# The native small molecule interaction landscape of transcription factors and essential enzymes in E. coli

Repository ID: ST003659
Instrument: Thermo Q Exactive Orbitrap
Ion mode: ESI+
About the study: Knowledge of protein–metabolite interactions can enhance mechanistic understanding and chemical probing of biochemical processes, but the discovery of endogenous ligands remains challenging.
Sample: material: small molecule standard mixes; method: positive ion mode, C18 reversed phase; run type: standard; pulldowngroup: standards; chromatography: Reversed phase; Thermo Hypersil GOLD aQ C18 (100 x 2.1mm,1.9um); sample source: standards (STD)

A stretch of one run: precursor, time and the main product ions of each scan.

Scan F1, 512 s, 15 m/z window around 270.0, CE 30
mass: [51.941,55.055,57.071,67.055,67.936,69.070,70.066,71.086,81.070,83.086,85.102,88.076,95.086,97.102,106.087,109.101,123.117,218.868,219.873,220.884,236.879,256.263]
int: [51,24,78,24,23,38,26,48,36,32,20,42,53,25,27,35,24,100,34,68,34,20]

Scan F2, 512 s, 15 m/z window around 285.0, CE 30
mass: [51.941,55.055,57.071,67.055,69.071,71.086,81.070,83.086,88.076,95.086,97.101,102.948,109.101,149.023,208.884,218.868,219.873,220.884,236.878,282.278,283.259,284.295]
int: [49,25,62,27,50,39,45,32,31,55,26,51,32,39,29,92,28,100,32,81,41,70]

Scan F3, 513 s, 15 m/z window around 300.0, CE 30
mass: [57.071,71.086,80.050,81.053,85.102]
int: [15,7,100,5,3]

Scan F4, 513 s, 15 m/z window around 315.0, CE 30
mass: [57.071,59.032,61.011,69.071,71.086,73.047,75.027,77.042,79.022,81.070,83.086,86.097,91.058,93.037,95.016,95.086,97.102,105.073,119.089,209.117,309.203,313.273]
int: [18,18,21,13,14,15,30,83,27,7,11,10,80,100,9,7,11,24,8,8,7,16]

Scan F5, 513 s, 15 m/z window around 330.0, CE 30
mass: [57.071,69.071,71.086,75.027,77.042,80.948,81.070,83.086,93.037,94.036,95.061,95.086,109.102,121.040,164.081,218.868,313.274,325.292,326.293,327.078,328.339,330.337]
int: [6,4,4,42,5,6,6,4,100,5,33,7,4,12,7,6,4,50,11,12,7,4]

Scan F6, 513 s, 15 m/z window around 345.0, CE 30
mass: [57.071,59.032,61.011,71.086,73.047,75.027,77.042,79.021,83.086,91.058,93.037,97.101,105.073,119.089,133.104,145.104,147.120,329.323,330.326,331.324,343.339,344.343]
int: [4,8,11,5,11,23,25,6,4,34,45,6,16,5,4,5,4,100,29,8,9,3]

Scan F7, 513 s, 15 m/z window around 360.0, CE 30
mass: [57.071,67.055,69.071,71.086,75.027,80.948,81.070,83.086,85.102,90.977,93.037,95.086,97.102,107.053,109.101,123.117,267.268,323.277,341.305,353.266,354.270,358.367]
int: [31,14,18,22,28,20,17,14,18,27,88,29,12,20,22,12,11,30,21,100,26,14]

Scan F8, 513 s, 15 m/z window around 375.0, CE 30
mass: [57.071,59.032,61.011,67.055,69.071,71.086,73.048,75.027,77.042,79.022,80.948,81.071,83.086,89.060,91.058,93.037,95.086,105.073,109.101,329.323,343.339,357.355]
int: [23,14,13,17,19,17,14,35,49,20,19,15,17,14,73,100,17,14,15,35,42,27]

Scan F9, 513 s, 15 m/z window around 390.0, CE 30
mass: [55.055,57.071,67.055,69.071,71.086,80.948,81.071,83.086,89.060,90.977,93.037,95.086,107.053,109.101,121.101,133.086,149.023,150.027,167.034,195.123,197.201,377.355]
int: [8,24,7,16,28,17,11,8,15,8,15,14,8,15,8,7,100,9,16,13,24,16]

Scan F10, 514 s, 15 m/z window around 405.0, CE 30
mass: [57.071,67.055,69.071,71.086,72.081,80.948,81.070,83.086,93.037,95.086,100.076,100.112,107.053,109.102,143.117,171.149,195.122,399.306,399.350,400.352,404.154,405.158]
int: [36,23,35,36,33,71,30,28,50,27,27,98,74,34,38,55,24,32,100,40,66,25]

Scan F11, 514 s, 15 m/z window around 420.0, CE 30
mass: [57.071,64.978,69.071,71.086,80.948,81.070,83.086,85.102,89.060,90.977,93.037,95.086,107.052,109.101,119.086,127.148,149.023,171.014,237.079,239.149,413.267,414.269]
int: [60,13,18,82,31,16,11,40,25,15,26,17,24,14,100,16,75,11,32,14,19,11]

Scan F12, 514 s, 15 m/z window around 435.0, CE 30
mass: [57.071,59.061,64.978,67.055,69.071,71.086,80.948,81.071,83.086,89.060,90.977,93.037,95.086,107.053,109.102,133.086,158.964,226.951,237.079,239.149,429.317,429.374]
int: [55,23,41,24,51,45,100,29,35,96,91,41,40,44,45,49,26,53,55,82,53,27]
